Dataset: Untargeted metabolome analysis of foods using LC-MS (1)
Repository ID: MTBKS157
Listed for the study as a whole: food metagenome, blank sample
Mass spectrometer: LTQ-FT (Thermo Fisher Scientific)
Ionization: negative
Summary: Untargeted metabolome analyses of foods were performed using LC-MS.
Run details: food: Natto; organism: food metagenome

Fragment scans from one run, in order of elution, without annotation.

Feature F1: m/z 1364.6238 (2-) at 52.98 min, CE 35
[1993.959,10000]
[1998.282,5859]
[1322.710,1703]
[1321.931,1694]
[1348.972,1544]
[1335.628,1365]
[1346.724,1161]
[1176.409,1116]
[1175.622,1104]
[1336.589,787]
[1158.496,766]
[1333.429,684]
[1393.845,683]
[1157.595,663]
[984.512,637]
[1334.839,571]
[1293.677,534]
[1218.155,530]
[1965.103,514]
[1304.456,500]
[1320.665,495]
[1338.716,426]
[1257.620,423]
[746.665,416]
[1160.226,415]
[1200.438,400]
[1391.559,398]
[1346.022,349]

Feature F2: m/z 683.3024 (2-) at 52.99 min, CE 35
[639.458,10000]
[665.348,1675]
[662.310,1158]
[674.059,634]
[666.364,460]
[621.669,408]
[621.002,358]
[593.360,320]
[653.589,314]
[663.000,311]
[632.363,299]
[641.468,241]
[647.308,239]
[668.599,237]
[343.272,222]
[555.373,222]
[576.231,204]

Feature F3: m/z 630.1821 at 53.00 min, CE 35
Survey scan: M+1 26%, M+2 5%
[198.117,10000]
[269.070,7944]
[431.170,1262]
[212.127,1107]
[416.220,812]
[612.387,724]
[611.380,606]
[415.241,536]
[585.336,468]
[586.445,443]
[213.154,421]
[255.239,416]
[417.251,405]

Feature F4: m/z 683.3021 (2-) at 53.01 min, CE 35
[662.437,10000]
[638.439,6030]
[632.519,5835]
[639.656,4304]
[665.400,3821]
[650.387,3369]
[664.525,3193]
[567.174,2107]
[653.325,2012]
[581.516,1932]
[620.754,1887]
[520.387,1747]
[327.138,1464]
[504.127,1407]
[566.550,1304]
[561.215,1209]
[610.587,1183]
[563.480,888]
[384.242,880]
[654.378,876]
[439.116,834]
[483.444,722]
[336.343,712]
[652.336,701]
[355.473,681]
[326.359,644]
[553.203,643]
[537.695,642]

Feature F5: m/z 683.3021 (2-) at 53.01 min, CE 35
[639.548,10000]
[662.222,3042]
[662.949,1815]
[665.451,1146]
[674.531,741]
[632.670,677]
[653.591,554]
[521.362,552]
[555.475,508]
[593.372,447]
[666.419,437]
[611.466,377]
[501.277,374]
[583.832,326]
[614.690,318]
[343.218,303]
[623.512,272]
[650.738,251]
[640.524,244]
[473.562,230]
[635.330,218]
[510.303,204]

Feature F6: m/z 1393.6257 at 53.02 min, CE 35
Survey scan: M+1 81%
[1352.623,10000]
[1248.519,9263]
[1334.565,8975]
[1206.544,7686]
[1188.564,6826]
[1376.509,4604]
[1230.507,3533]
[878.533,2803]
[1290.528,2773]
[1351.945,2634]
[1232.581,2134]
[1353.672,2052]
[1205.535,1733]
[1034.446,1616]
[1335.543,1545]
[1247.500,1472]
[1207.568,1418]
[1052.604,1390]
[1026.542,1366]
[992.490,1340]
[877.441,1126]
[1249.513,1124]
[1187.504,1114]
[882.239,1112]
[1170.642,1067]
[836.546,1019]
[1044.595,970]
[1289.847,935]

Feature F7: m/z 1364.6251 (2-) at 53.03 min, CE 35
[1999.262,10000]
[1335.521,5664]
[1393.564,3806]
[1336.585,2411]
[1394.582,1542]
[1347.591,1005]
[1158.474,743]
[1392.889,728]
[1351.731,568]
[1293.399,547]
[1346.621,536]
[1343.517,435]
[1304.594,417]
[1218.446,408]
[1305.376,389]
[1323.708,388]
[1334.564,385]
[1345.627,352]
[984.486,329]
[1261.481,316]
[1337.683,310]
[1321.858,305]
[1435.557,298]
[1352.654,297]
[1231.481,280]
[1219.478,267]
[1303.860,267]
[1322.587,261]

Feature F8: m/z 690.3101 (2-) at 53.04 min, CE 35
[659.506,10000]
[671.379,5278]
[645.691,2201]
[355.500,1493]
[413.478,1313]
[460.426,1108]
[646.475,1054]
[356.561,1006]
[627.451,997]
[560.353,994]
[245.214,922]
[447.484,920]
[363.055,884]
[339.214,848]
[434.457,740]
[285.215,737]
[616.286,732]
[672.264,683]
[403.436,665]
[333.371,636]
[475.439,632]
[299.371,630]
[328.357,623]
[313.229,621]
[558.298,594]
[602.689,590]
[561.520,589]
[432.294,586]

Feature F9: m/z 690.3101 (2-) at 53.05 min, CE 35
[561.435,10000]
[660.462,9937]
[672.455,9033]
[389.425,4775]
[646.642,3743]
[562.503,2649]
[656.348,2585]
[628.277,2483]
[673.503,2374]
[659.257,2318]
[490.494,2227]
[259.259,2225]
[539.296,2140]
[567.824,2079]
[371.419,1851]
[243.188,1838]
[299.215,1753]
[517.529,1371]
[388.488,1252]
[364.346,1248]
[296.005,1226]
[349.097,1218]
[834.541,1097]
[647.625,1072]
[633.127,1039]
[512.272,983]
[655.598,971]
[479.384,955]

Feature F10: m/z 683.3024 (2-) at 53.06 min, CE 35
[639.581,10000]
[662.398,5215]
[663.030,4197]
[632.788,1307]
[653.205,1149]
[665.505,1014]
[635.472,983]
[623.339,953]
[583.838,766]
[1247.441,569]
[674.592,537]
[343.370,497]
[651.292,454]
[621.462,433]
[972.510,370]
[521.250,359]
[581.526,345]
[472.242,334]
[561.062,328]
[663.936,328]
[1111.352,316]
[699.577,314]
[415.083,310]
[599.162,307]
[555.514,297]
[560.419,294]
[569.334,294]
[312.416,290]

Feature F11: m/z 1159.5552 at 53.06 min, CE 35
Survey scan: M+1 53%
[1117.588,10000]
[967.571,5249]
[925.562,3411]
[1099.616,2983]
[1009.505,2815]
[1013.490,1810]
[763.549,1445]
[907.349,882]
[719.468,870]
[995.534,818]
[749.648,583]
[881.544,536]
[1031.593,513]
[1140.726,479]
[871.672,459]
[923.623,453]
[869.659,403]
[863.429,364]
[587.513,354]
[473.526,353]
[605.421,349]
[949.555,344]
[937.633,292]
[809.451,290]
[851.551,268]
[631.576,263]
[1141.547,226]
[1128.516,218]

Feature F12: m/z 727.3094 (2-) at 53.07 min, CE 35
[682.516,10000]
[696.506,7471]
[708.402,7051]
[717.573,3767]
[683.419,3538]
[709.468,2812]
[355.321,2378]
[311.318,2345]
[468.151,1370]
[597.290,1234]
[639.297,1157]
[664.481,1110]
[410.461,1097]
[514.608,1096]
[385.514,1065]
[426.435,1035]
[373.356,938]
[512.431,895]
[668.909,891]
[638.344,878]
[399.089,873]
[626.581,847]
[534.263,837]
[442.508,833]
[423.424,798]
[341.349,798]
[276.466,747]
[673.034,729]

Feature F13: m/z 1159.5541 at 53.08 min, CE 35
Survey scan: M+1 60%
[1117.524,10000]
[967.513,5107]
[925.514,3347]
[1009.551,3096]
[1099.505,3079]
[1013.567,1428]
[763.524,1158]
[851.429,841]
[995.438,832]
[719.466,795]
[1140.521,691]
[1031.602,652]
[749.474,635]
[871.583,627]
[1141.396,626]
[907.037,576]
[923.565,566]
[587.517,524]
[881.474,511]
[605.503,508]
[907.694,476]
[809.344,453]
[863.483,417]
[949.363,410]
[1027.503,287]
[1142.574,279]
[869.356,270]
[1114.634,252]

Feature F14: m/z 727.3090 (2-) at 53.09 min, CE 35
[682.452,10000]
[696.574,7881]
[708.410,5786]
[709.421,3396]
[683.460,3325]
[311.266,2991]
[597.688,2705]
[757.321,1697]
[355.356,1288]
[717.493,1281]
[695.449,1172]
[384.533,1085]
[526.232,1032]
[513.512,982]
[699.431,914]
[710.759,901]
[327.293,869]
[664.396,849]
[496.867,837]
[705.424,787]
[539.217,773]
[639.475,734]
[718.768,696]
[490.863,688]
[611.263,666]
[665.319,660]
[364.237,632]
[411.980,595]

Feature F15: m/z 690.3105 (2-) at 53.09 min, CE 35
[659.573,10000]
[671.352,6777]
[645.641,3999]
[672.454,2083]
[653.420,1876]
[390.267,1764]
[560.397,1572]
[337.337,1509]
[646.495,1266]
[644.979,1215]
[627.280,1121]
[314.581,1052]
[352.363,1017]
[344.523,981]
[429.362,943]
[558.824,939]
[355.407,887]
[524.302,883]
[359.338,864]
[567.009,854]
[267.440,851]
[660.586,795]
[561.407,780]
[517.586,778]
[591.599,691]
[356.411,679]
[377.128,667]
[281.271,665]

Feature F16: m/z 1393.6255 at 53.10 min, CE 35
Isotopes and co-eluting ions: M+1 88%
[1351.696,10000]
[1247.402,9634]
[1333.485,7983]
[1187.641,7944]
[1205.719,7661]
[1375.534,3896]
[1289.503,3076]
[1169.537,2932]
[1229.489,2551]
[877.570,2529]
[1025.517,2373]
[1349.581,1746]
[1205.076,1648]
[1051.469,1632]
[1351.096,1577]
[835.622,1533]
[1231.514,1444]
[1348.745,1338]
[1043.450,1324]
[1033.391,1249]
[991.516,1051]
[1085.474,815]
[817.425,802]
[1007.428,794]
[1009.602,785]
[1315.594,772]
[881.576,760]
[876.906,700]

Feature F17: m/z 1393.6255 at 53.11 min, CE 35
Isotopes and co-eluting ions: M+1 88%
[1351.491,10000]
[1247.490,8428]
[1187.495,7339]
[1205.592,6621]
[1333.479,5459]
[1375.458,4236]
[1289.462,3530]
[877.591,3042]
[1352.543,2839]
[1334.582,2622]
[1229.579,2581]
[1025.510,1958]
[1169.463,1941]
[1033.350,1831]
[1206.520,1791]
[1188.533,1674]
[1051.477,1587]
[1231.654,1578]
[835.532,1477]
[1248.547,1420]
[1376.459,1313]
[817.454,1212]
[1043.508,1099]
[1290.442,1093]
[1349.693,976]
[1009.551,959]
[991.396,826]
[863.542,770]

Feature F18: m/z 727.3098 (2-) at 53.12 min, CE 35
[682.520,10000]
[696.500,8599]
[708.371,8403]
[683.466,3564]
[709.548,2795]
[597.386,2223]
[311.175,2019]
[513.397,1877]
[718.061,1642]
[611.235,1247]
[757.698,1232]
[625.107,1180]
[610.382,1161]
[353.199,1050]
[677.361,1016]
[556.378,986]
[717.437,944]
[697.465,938]
[551.510,936]
[391.066,925]
[429.658,838]
[445.532,837]
[662.406,770]
[656.441,755]
[448.455,730]
[609.175,727]
[598.462,725]
[596.351,710]

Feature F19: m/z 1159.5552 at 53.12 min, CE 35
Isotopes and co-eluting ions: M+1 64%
[1117.529,10000]
[967.469,5410]
[925.513,3008]
[1099.643,2571]
[1009.476,1909]
[1013.573,1576]
[719.508,1082]
[907.551,811]
[763.471,787]
[1141.112,714]
[995.618,604]
[1031.596,580]
[605.575,571]
[851.471,554]
[923.442,479]
[473.471,468]
[949.582,464]
[881.686,463]
[871.665,458]
[869.508,399]
[749.502,386]
[1140.333,341]
[587.514,312]
[1129.675,248]
[1142.720,216]
[767.617,204]

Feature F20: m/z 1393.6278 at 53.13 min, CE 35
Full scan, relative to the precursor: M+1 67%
[1351.541,10000]
[1247.528,9092]
[1205.571,7695]
[1187.584,6216]
[1333.635,5908]
[1289.530,3979]
[1375.101,2722]
[877.488,2632]
[1025.369,2255]
[1169.607,2191]
[1375.743,1962]
[1231.531,1923]
[1229.675,1855]
[835.484,1541]
[1348.647,1510]
[1349.617,1473]
[817.399,1316]
[1350.538,1223]
[1204.810,1204]
[1033.605,1199]
[1085.466,1198]
[967.366,941]
[1043.410,917]
[1009.593,878]
[1223.621,874]
[925.533,826]
[1051.490,806]
[1332.852,668]

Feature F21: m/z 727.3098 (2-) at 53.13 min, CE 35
[311.156,10000]
[709.364,2690]
[683.508,1920]
[698.342,671]
[697.500,605]
[253.037,489]
[717.808,362]
[665.469,338]
[598.541,304]
[637.400,288]
[343.315,277]
[681.233,250]
[642.986,230]
[612.286,226]
[710.123,217]
[353.258,210]

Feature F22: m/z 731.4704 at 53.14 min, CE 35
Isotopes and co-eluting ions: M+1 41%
[405.298,10000]
[455.505,1154]
[568.442,943]
[687.547,922]
[504.449,914]
[207.209,720]
[360.359,513]
[713.522,502]
[292.272,439]
[556.422,388]
[281.328,320]
[459.459,282]
[275.228,249]
[600.319,234]
[411.341,220]
[342.307,212]

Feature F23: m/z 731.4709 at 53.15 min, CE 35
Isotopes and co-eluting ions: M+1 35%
[405.297,10000]
[455.470,1453]
[504.460,1348]
[687.477,1214]
[568.498,873]
[207.228,870]
[360.360,488]
[292.235,456]
[459.434,420]
[713.536,393]
[342.347,322]
[275.271,310]
[411.470,271]
[581.421,229]
[556.463,227]

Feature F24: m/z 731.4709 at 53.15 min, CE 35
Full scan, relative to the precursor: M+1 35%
[405.318,10000]
[406.303,1608]
[504.429,1085]
[455.392,903]
[568.511,765]
[687.561,763]
[207.216,559]
[360.283,531]
[714.401,501]
[275.191,379]
[505.446,358]
[292.198,353]
[459.351,311]
[713.534,276]
[556.511,255]
[688.659,247]
[281.198,244]
[342.346,242]
[456.499,223]
[411.453,223]
[569.482,217]

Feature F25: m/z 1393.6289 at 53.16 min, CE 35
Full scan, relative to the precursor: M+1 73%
[1351.671,10000]
[1247.618,9443]
[1205.582,8218]
[1187.670,6309]
[1333.664,6187]
[1289.430,3970]
[1375.646,2554]
[1229.534,2188]
[1231.466,2140]
[877.507,2009]
[1169.367,1895]
[1375.024,1686]
[835.553,1533]
[1051.580,1487]
[817.647,1383]
[1025.546,1381]
[1043.512,1311]
[1033.258,1284]
[1009.515,1210]
[881.555,1156]
[1247.005,1124]
[967.538,1044]
[1349.736,925]
[991.308,912]
[1350.927,908]
[1348.670,761]
[1333.003,725]
[1187.041,690]

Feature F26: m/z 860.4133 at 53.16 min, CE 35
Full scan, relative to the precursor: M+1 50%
[429.320,10000]
[704.387,3425]
[633.451,2297]
[731.465,2014]
[825.363,1676]
[615.310,1339]
[803.517,923]
[552.373,859]
[842.414,773]
[300.274,759]
[570.377,723]
[681.387,676]
[447.329,652]
[841.411,586]
[816.494,515]
[815.543,482]
[729.418,463]
[411.379,396]
[829.573,396]
[486.344,369]
[616.450,284]
[687.572,258]
[430.459,230]
[743.292,227]
[460.409,220]
[558.444,205]

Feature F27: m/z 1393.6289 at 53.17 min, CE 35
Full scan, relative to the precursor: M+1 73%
[1247.435,10000]
[1351.530,9102]
[1187.551,8013]
[1205.527,6104]
[1333.444,5728]
[1375.413,5083]
[877.406,4077]
[1229.520,3572]
[1289.503,3508]
[1206.544,3459]
[1334.500,3347]
[1188.588,3325]
[1352.537,3208]
[1248.461,3057]
[1051.475,2695]
[835.488,2668]
[1231.586,2371]
[1169.579,2230]
[817.511,2115]
[1033.406,2039]
[1025.434,1920]
[1290.467,1705]
[1043.519,1689]
[1376.564,1470]
[991.450,1448]
[863.433,1355]
[1232.470,1054]
[1349.691,1016]

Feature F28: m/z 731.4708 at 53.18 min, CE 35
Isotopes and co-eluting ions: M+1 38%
[405.283,10000]
[504.486,1267]
[568.545,992]
[455.464,963]
[207.164,770]
[687.667,660]
[292.306,501]
[360.297,455]
[342.281,405]
[556.574,396]
[459.397,393]
[275.165,389]
[387.418,310]
[713.494,280]
[411.438,253]
[581.512,207]

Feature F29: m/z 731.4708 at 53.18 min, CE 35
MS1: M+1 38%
[405.330,10000]
[406.418,1733]
[455.335,1201]
[504.405,1125]
[207.162,787]
[687.572,736]
[568.459,694]
[360.272,422]
[505.399,404]
[292.264,384]
[714.485,383]
[275.178,315]
[688.527,302]
[556.488,301]
[713.646,286]
[281.350,278]
[456.408,256]
[459.338,248]
[569.520,243]
[342.409,207]

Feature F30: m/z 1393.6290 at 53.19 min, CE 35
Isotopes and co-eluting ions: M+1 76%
[1351.454,10000]
[1187.521,7734]
[1247.521,7407]
[1205.490,6675]
[1333.551,6606]
[1352.501,4487]
[1375.474,4326]
[1289.535,3401]
[877.466,3345]
[1248.489,2539]
[1334.583,2532]
[1231.524,2461]
[1169.491,2377]
[1051.537,2269]
[1025.492,2126]
[1229.532,2076]
[1206.707,1908]
[1188.583,1858]
[835.426,1833]
[1033.379,1681]
[817.494,1581]
[1376.488,1527]
[1043.537,1525]
[1290.582,1127]
[673.521,1009]
[1009.661,980]
[1232.649,862]
[863.508,834]

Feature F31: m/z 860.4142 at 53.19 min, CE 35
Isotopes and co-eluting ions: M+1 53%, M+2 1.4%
[429.286,10000]
[704.437,3657]
[633.448,2350]
[825.477,1913]
[731.448,1655]
[615.331,1288]
[803.450,1161]
[552.379,1121]
[842.428,843]
[681.262,702]
[447.383,690]
[570.373,639]
[300.248,572]
[816.446,542]
[411.365,375]
[829.570,373]
[687.571,354]
[558.247,321]
[815.611,312]
[729.358,310]
[637.420,292]
[841.505,285]
[486.354,275]
[282.253,274]
[600.341,270]
[616.288,254]
[743.328,249]
[430.260,208]

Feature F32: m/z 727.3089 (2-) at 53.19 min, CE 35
[683.406,10000]
[709.477,5195]
[311.087,2886]
[554.767,2422]
[598.492,2129]
[428.509,2080]
[503.541,1754]
[480.818,1577]
[685.599,1436]
[495.295,1422]
[316.266,1421]
[431.965,1251]
[622.949,1232]
[611.305,1184]
[343.254,1155]
[719.157,1030]
[317.174,1010]
[697.737,1000]
[596.562,941]
[705.408,912]
[510.676,909]
[452.289,825]
[391.309,823]
[242.580,818]
[645.487,817]
[365.339,794]
[448.242,782]
[608.845,760]

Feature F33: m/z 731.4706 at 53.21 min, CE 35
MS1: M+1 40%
[405.291,10000]
[406.325,1855]
[455.396,1142]
[504.372,1141]
[687.574,764]
[207.185,699]
[568.469,676]
[360.314,429]
[292.157,389]
[556.372,378]
[505.383,373]
[342.380,334]
[459.405,328]
[456.411,321]
[688.623,292]
[714.366,288]
[275.061,288]
[281.195,272]
[569.496,238]

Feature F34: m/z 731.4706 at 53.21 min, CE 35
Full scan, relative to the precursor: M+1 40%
[406.315,10000]
[405.315,8262]
[407.419,1829]
[505.443,1530]
[207.218,1364]
[688.499,1219]
[456.515,1174]
[569.459,1084]
[455.347,840]
[715.390,756]
[504.425,693]
[557.503,635]
[292.190,624]
[460.419,619]
[361.371,535]
[568.465,457]
[506.464,424]
[714.524,421]
[276.239,392]
[275.281,385]
[208.268,381]
[293.195,368]
[601.440,364]
[689.617,339]
[459.401,300]
[412.496,295]
[281.334,292]
[360.290,289]

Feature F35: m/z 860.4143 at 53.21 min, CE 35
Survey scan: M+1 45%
[429.286,10000]
[704.386,3804]
[633.391,3059]
[825.351,2128]
[615.340,1615]
[731.331,1317]
[681.415,1140]
[803.468,1049]
[842.452,834]
[570.333,788]
[816.463,766]
[300.251,697]
[841.493,651]
[552.304,520]
[447.341,499]
[687.558,440]
[815.456,389]
[430.401,379]
[282.206,359]
[411.311,346]
[729.422,321]
[829.530,309]
[558.373,307]
[486.389,294]
[637.534,270]
[830.385,262]
[616.318,226]

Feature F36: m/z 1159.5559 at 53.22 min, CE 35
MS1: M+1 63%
[1117.493,10000]
[967.474,6074]
[1118.637,5361]
[925.401,3679]
[1099.527,2517]
[968.532,2500]
[1009.530,2495]
[926.439,1733]
[1013.514,1683]
[763.494,1155]
[1100.554,1143]
[1031.597,942]
[1014.457,930]
[1010.568,895]
[907.419,865]
[881.428,818]
[1141.514,745]
[851.445,671]
[995.512,619]
[719.580,525]
[923.500,495]
[605.472,484]
[863.368,480]
[764.500,462]
[749.493,458]
[949.701,447]
[871.622,375]
[870.951,343]

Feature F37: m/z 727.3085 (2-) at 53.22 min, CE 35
[709.357,10000]
[683.516,7383]
[311.242,5693]
[462.248,5312]
[646.379,5234]
[757.754,4116]
[406.665,3662]
[659.507,3413]
[454.323,3284]
[712.701,3179]
[327.304,2935]
[428.844,2607]
[758.431,2156]
[710.329,2092]
[642.815,1973]
[346.163,1738]
[293.281,1725]
[356.531,1488]
[639.549,1486]
[596.185,1393]
[337.358,1290]
[485.534,1290]
[661.493,1284]
[341.250,1267]
[626.616,1224]
[697.416,1224]
[412.461,1221]
[439.589,1188]

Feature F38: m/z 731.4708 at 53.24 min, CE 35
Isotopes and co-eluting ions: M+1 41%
[406.290,10000]
[405.359,8545]
[407.333,1553]
[456.451,1371]
[505.401,1315]
[688.515,1188]
[455.400,1104]
[569.445,973]
[207.140,760]
[292.315,675]
[504.466,603]
[208.151,591]
[361.350,583]
[714.703,526]
[689.603,472]
[360.315,433]
[568.552,409]
[557.603,399]
[460.375,378]
[275.176,366]
[715.400,364]
[342.184,342]
[293.324,318]
[459.495,314]
[276.149,270]
[343.290,262]
[281.279,225]
[387.347,225]

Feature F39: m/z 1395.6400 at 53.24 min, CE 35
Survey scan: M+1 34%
[1352.531,10000]
[1248.426,9287]
[1206.439,7007]
[1334.513,6260]
[1188.596,6011]
[1376.469,4014]
[1290.536,2456]
[1230.325,2323]
[1232.598,1953]
[1353.562,1824]
[1170.582,1624]
[1034.334,1610]
[1026.493,1522]
[1052.564,1298]
[878.445,1285]
[877.342,1136]
[836.505,1097]
[1010.618,1013]
[1044.625,995]
[1207.583,895]
[1249.584,872]
[817.624,814]
[1335.579,809]
[882.249,771]
[818.502,739]
[835.642,729]
[1187.612,674]
[992.342,648]

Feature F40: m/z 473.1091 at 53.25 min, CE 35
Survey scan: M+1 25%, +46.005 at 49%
[268.036,10000]
[269.080,4695]
[311.146,993]
[341.196,367]

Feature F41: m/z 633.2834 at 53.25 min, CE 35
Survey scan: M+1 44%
[504.307,10000]
[261.136,4016]
[460.379,3909]
[356.310,1418]
[331.315,673]
[338.288,591]
[615.426,464]
[242.103,377]
[339.203,372]
[614.748,343]
[589.430,274]
[388.410,220]
[282.206,213]

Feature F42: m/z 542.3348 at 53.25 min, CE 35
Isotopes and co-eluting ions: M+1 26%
[281.156,10000]
[369.326,1307]
[413.425,1294]
[237.153,1157]
[315.267,1024]
[238.251,733]
[411.269,639]
[180.064,564]
[243.218,518]
[498.374,475]
[429.415,342]
[367.256,291]
[153.965,258]
[282.121,223]

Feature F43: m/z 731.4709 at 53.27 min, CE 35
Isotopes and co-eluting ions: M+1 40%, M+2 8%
[406.303,10000]
[405.312,7642]
[505.405,1488]
[407.371,1261]
[456.429,1204]
[569.531,1188]
[688.624,1022]
[207.188,989]
[455.399,942]
[714.326,768]
[715.411,684]
[208.104,608]
[504.454,567]
[460.447,481]
[292.163,457]
[360.312,432]
[281.314,415]
[342.292,403]
[275.227,388]
[361.269,340]
[568.414,320]
[601.377,303]
[506.391,299]
[282.293,282]
[557.598,262]
[689.635,258]
[276.251,250]
[582.568,237]

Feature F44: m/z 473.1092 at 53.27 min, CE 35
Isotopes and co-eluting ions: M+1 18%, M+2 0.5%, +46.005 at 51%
[268.036,10000]
[269.058,5742]
[311.072,1149]
[341.143,455]

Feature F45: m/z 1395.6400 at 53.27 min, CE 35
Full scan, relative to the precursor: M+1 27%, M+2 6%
[1352.590,10000]
[1334.486,7666]
[1206.449,7632]
[1248.525,7573]
[1188.600,5215]
[1376.420,3220]
[1290.402,3096]
[878.475,2605]
[1232.582,1897]
[1187.862,1786]
[1353.674,1592]
[1230.589,1561]
[1052.631,1313]
[1247.554,1238]
[836.464,1219]
[1034.442,1207]
[1351.412,1158]
[1044.609,1070]
[1170.657,1014]
[992.429,888]
[1229.987,849]
[1010.455,820]
[1207.522,809]
[818.444,801]
[1231.763,785]
[1086.527,775]
[1169.983,753]
[877.431,740]

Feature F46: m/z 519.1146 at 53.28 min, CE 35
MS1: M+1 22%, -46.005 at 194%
[473.178,10000]
[269.064,776]

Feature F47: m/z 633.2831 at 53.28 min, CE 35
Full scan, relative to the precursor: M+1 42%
[504.306,10000]
[460.386,3650]
[261.118,3462]
[356.334,1252]
[615.424,685]
[338.175,632]
[331.260,626]
[388.322,360]
[339.240,344]
[242.112,267]
[447.281,221]

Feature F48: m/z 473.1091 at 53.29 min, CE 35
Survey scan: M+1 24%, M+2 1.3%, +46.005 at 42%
[268.063,10000]
[269.069,6548]
[311.083,1260]
[341.100,351]

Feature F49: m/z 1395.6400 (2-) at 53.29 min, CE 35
[1352.559,10000]
[1248.499,8491]
[1206.564,6816]
[1334.445,6328]
[1188.583,5386]
[1376.477,3252]
[1353.624,2742]
[878.586,2230]
[1290.454,2040]
[1230.583,1924]
[1207.481,1709]
[1170.633,1503]
[1187.629,1425]
[1232.540,1421]
[1247.672,1324]
[1052.561,1191]
[1335.631,1182]
[1026.560,1121]
[1044.191,1092]
[992.250,1057]
[836.605,1037]
[818.590,1025]
[1249.630,1020]
[1034.433,962]
[1189.610,907]
[1377.386,893]
[1010.681,879]
[1351.315,869]

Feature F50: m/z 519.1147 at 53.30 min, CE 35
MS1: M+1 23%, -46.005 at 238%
[473.184,10000]
[269.078,892]

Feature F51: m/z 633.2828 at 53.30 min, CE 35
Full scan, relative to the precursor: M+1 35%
[504.316,10000]
[261.133,3989]
[460.305,3606]
[356.313,1384]
[331.247,648]
[338.273,572]
[242.121,389]
[388.287,340]
[614.746,273]
[615.420,270]
[339.322,257]
[485.330,230]
